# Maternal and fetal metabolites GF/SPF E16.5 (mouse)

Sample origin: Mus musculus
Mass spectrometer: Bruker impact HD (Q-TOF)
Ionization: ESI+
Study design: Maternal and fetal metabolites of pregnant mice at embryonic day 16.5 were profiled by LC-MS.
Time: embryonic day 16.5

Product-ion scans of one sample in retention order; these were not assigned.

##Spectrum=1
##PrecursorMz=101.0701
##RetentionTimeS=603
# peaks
m/z 101.0698; intensity 1.000
m/z 98.0084; intensity 0.131
m/z 89.0039; intensity 0.119
m/z 98.9832; intensity 0.067
m/z 93.0602; intensity 0.061
m/z 74.9381; intensity 0.026

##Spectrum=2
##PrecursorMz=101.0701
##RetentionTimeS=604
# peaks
m/z 101.0715; intensity 1.000
m/z 101.5049; intensity 0.176
m/z 100.0734; intensity 0.066
m/z 100.0139; intensity 0.047

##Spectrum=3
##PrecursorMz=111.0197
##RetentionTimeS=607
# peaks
m/z 97.0096; intensity 1.000
m/z 109.0174; intensity 0.771
m/z 106.0139; intensity 0.619
m/z 88.0043; intensity 0.272
m/z 99.0129; intensity 0.222
m/z 87.0075; intensity 0.117
m/z 88.0211; intensity 0.093
m/z 100.0086; intensity 0.089

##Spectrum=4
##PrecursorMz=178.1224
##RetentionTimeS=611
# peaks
m/z 178.1206; intensity 1.000
m/z 91.0524; intensity 0.097
m/z 135.9239; intensity 0.071
m/z 138.0665; intensity 0.068
m/z 137.0967; intensity 0.066
m/z 143.9790; intensity 0.066
m/z 171.9158; intensity 0.063
m/z 155.9348; intensity 0.060
m/z 119.0429; intensity 0.057
m/z 135.8809; intensity 0.054

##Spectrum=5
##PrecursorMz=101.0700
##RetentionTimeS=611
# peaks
m/z 101.0702; intensity 1.000
m/z 89.0008; intensity 0.128
m/z 98.0046; intensity 0.024

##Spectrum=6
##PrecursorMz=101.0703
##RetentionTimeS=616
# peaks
m/z 101.0702; intensity 1.000
m/z 98.0048; intensity 0.061

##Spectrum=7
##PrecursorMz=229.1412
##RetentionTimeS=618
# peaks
m/z 229.1406; intensity 1.000
m/z 182.9831; intensity 0.120
m/z 119.9661; intensity 0.105
m/z 172.1120; intensity 0.105
m/z 91.9810; intensity 0.101
m/z 184.8910; intensity 0.094

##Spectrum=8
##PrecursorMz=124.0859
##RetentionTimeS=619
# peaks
m/z 124.0861; intensity 1.000
m/z 115.9648; intensity 0.060

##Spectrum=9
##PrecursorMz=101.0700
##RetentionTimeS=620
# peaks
m/z 101.0701; intensity 1.000
m/z 98.0063; intensity 0.111

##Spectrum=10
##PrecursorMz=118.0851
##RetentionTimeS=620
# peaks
m/z 118.0862; intensity 1.000
m/z 76.9322; intensity 0.045
m/z 106.0144; intensity 0.040

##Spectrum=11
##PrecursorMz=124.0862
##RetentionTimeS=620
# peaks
m/z 124.0855; intensity 1.000
m/z 116.9727; intensity 0.025
m/z 83.0601; intensity 0.020
m/z 121.9708; intensity 0.017

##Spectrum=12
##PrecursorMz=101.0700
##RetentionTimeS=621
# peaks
m/z 101.0703; intensity 1.000
m/z 98.0070; intensity 0.056
m/z 93.0526; intensity 0.049

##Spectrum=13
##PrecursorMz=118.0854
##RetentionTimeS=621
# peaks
m/z 118.0854; intensity 1.000
m/z 85.9461; intensity 0.081
m/z 94.9617; intensity 0.074

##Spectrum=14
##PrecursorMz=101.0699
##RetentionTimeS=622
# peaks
m/z 101.0705; intensity 1.000
m/z 89.0016; intensity 0.103
m/z 88.0016; intensity 0.049
m/z 83.0624; intensity 0.047
m/z 94.9405; intensity 0.031
m/z 98.0067; intensity 0.026

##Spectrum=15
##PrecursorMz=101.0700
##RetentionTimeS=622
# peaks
m/z 101.0710; intensity 1.000
m/z 98.0045; intensity 0.137
m/z 76.9297; intensity 0.019

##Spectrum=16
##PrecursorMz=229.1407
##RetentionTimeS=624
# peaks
m/z 229.1407; intensity 1.000
m/z 119.9737; intensity 0.217
m/z 82.9465; intensity 0.170
m/z 163.9641; intensity 0.102
m/z 80.9481; intensity 0.098
m/z 149.0732; intensity 0.098
m/z 184.8882; intensity 0.098
m/z 186.9864; intensity 0.085
m/z 118.9673; intensity 0.081
m/z 116.0682; intensity 0.077
m/z 181.9768; intensity 0.077

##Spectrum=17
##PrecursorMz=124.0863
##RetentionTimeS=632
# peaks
m/z 124.0862; intensity 1.000
m/z 107.0582; intensity 0.021

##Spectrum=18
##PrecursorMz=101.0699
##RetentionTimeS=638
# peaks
m/z 101.0696; intensity 1.000
m/z 98.0075; intensity 0.078
m/z 89.0065; intensity 0.056

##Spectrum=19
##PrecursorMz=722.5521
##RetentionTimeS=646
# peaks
m/z 722.5520; intensity 1.000
m/z 184.0737; intensity 0.086
m/z 676.7550; intensity 0.050
m/z 386.7283; intensity 0.041
m/z 201.9420; intensity 0.040
m/z 342.7711; intensity 0.039
m/z 284.8276; intensity 0.036
m/z 286.8161; intensity 0.036
m/z 557.5416; intensity 0.036
m/z 719.5720; intensity 0.036
m/z 444.7010; intensity 0.035
m/z 720.4935; intensity 0.035
m/z 279.0431; intensity 0.034
m/z 266.2809; intensity 0.031
m/z 303.8318; intensity 0.031
m/z 703.5135; intensity 0.030
m/z 206.9161; intensity 0.029
m/z 344.0657; intensity 0.029
m/z 557.9684; intensity 0.029
m/z 412.8201; intensity 0.027
m/z 461.9395; intensity 0.027
m/z 556.8619; intensity 0.027
m/z 661.5591; intensity 0.027
m/z 657.6225; intensity 0.026
m/z 632.6109; intensity 0.025
m/z 678.0190; intensity 0.025
m/z 718.8871; intensity 0.025
m/z 290.9629; intensity 0.024

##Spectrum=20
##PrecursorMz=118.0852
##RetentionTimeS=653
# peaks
m/z 118.0864; intensity 1.000
m/z 116.9704; intensity 0.359
m/z 117.9616; intensity 0.254
m/z 117.9760; intensity 0.192

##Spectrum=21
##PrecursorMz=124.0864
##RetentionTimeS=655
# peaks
m/z 124.0861; intensity 1.000
m/z 83.0551; intensity 0.012

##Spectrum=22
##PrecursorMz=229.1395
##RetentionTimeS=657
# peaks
m/z 229.1411; intensity 1.000
m/z 108.9642; intensity 0.141
m/z 204.9719; intensity 0.129
m/z 88.0754; intensity 0.125
m/z 186.9820; intensity 0.106
m/z 130.9683; intensity 0.099
m/z 189.1031; intensity 0.099
m/z 120.9796; intensity 0.095
m/z 147.0514; intensity 0.091
m/z 163.9639; intensity 0.068
m/z 184.8884; intensity 0.053

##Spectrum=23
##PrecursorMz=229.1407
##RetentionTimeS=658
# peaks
m/z 229.1406; intensity 1.000
m/z 145.9477; intensity 0.116
m/z 102.0877; intensity 0.062
m/z 182.9617; intensity 0.062
m/z 190.1163; intensity 0.057
m/z 149.0856; intensity 0.051
m/z 186.9764; intensity 0.044
m/z 137.9683; intensity 0.040
m/z 140.9863; intensity 0.037
m/z 143.9821; intensity 0.037

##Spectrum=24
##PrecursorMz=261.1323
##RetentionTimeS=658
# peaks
m/z 261.1295; intensity 1.000
m/z 165.0945; intensity 0.084
m/z 80.9467; intensity 0.077
m/z 184.8716; intensity 0.067
m/z 162.1291; intensity 0.051
m/z 194.0089; intensity 0.051
m/z 227.0550; intensity 0.047

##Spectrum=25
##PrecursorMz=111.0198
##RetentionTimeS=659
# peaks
m/z 97.0082; intensity 1.000
m/z 100.0117; intensity 0.603
m/z 106.0138; intensity 0.349
m/z 109.0164; intensity 0.334
m/z 88.0015; intensity 0.195
m/z 106.9912; intensity 0.132
m/z 98.0078; intensity 0.125
m/z 99.0127; intensity 0.110

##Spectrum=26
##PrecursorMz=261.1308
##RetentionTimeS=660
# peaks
m/z 261.1319; intensity 1.000
m/z 184.8947; intensity 0.257
m/z 251.9177; intensity 0.182
m/z 80.9481; intensity 0.131
m/z 220.8778; intensity 0.131
m/z 202.0508; intensity 0.122
m/z 226.2394; intensity 0.089
m/z 244.8928; intensity 0.075
m/z 177.0595; intensity 0.065
m/z 227.1929; intensity 0.061
m/z 227.8932; intensity 0.051

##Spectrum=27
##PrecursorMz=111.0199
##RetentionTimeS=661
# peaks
m/z 97.0081; intensity 1.000
m/z 106.0127; intensity 0.502
m/z 88.0027; intensity 0.300
m/z 109.0194; intensity 0.218
m/z 98.0080; intensity 0.132
m/z 98.9943; intensity 0.119

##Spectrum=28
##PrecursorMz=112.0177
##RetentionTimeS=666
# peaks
m/z 97.0087; intensity 1.000
m/z 100.0124; intensity 0.710
m/z 106.0141; intensity 0.695
m/z 107.0142; intensity 0.487
m/z 110.0172; intensity 0.452
m/z 101.0108; intensity 0.416
m/z 109.0196; intensity 0.396
m/z 88.0036; intensity 0.300
m/z 98.0069; intensity 0.300
m/z 105.9277; intensity 0.198
m/z 112.0175; intensity 0.152
m/z 89.0005; intensity 0.147
m/z 108.0104; intensity 0.147
m/z 103.9497; intensity 0.137
m/z 106.9688; intensity 0.081

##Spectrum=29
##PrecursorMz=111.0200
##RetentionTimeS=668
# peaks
m/z 97.0096; intensity 1.000
m/z 98.0062; intensity 0.494
m/z 106.0154; intensity 0.410
m/z 88.0033; intensity 0.326
m/z 107.0102; intensity 0.191
m/z 100.0099; intensity 0.180
m/z 109.0195; intensity 0.163
m/z 101.8782; intensity 0.118

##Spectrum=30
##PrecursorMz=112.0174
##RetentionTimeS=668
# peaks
m/z 88.0032; intensity 1.000
m/z 97.0091; intensity 0.969
m/z 98.0067; intensity 0.554
m/z 109.0188; intensity 0.415
m/z 100.0152; intensity 0.399
m/z 107.0117; intensity 0.342
m/z 106.0133; intensity 0.301
m/z 99.9412; intensity 0.119
m/z 110.0166; intensity 0.119
m/z 88.9995; intensity 0.114
m/z 107.0840; intensity 0.088
m/z 107.0419; intensity 0.067
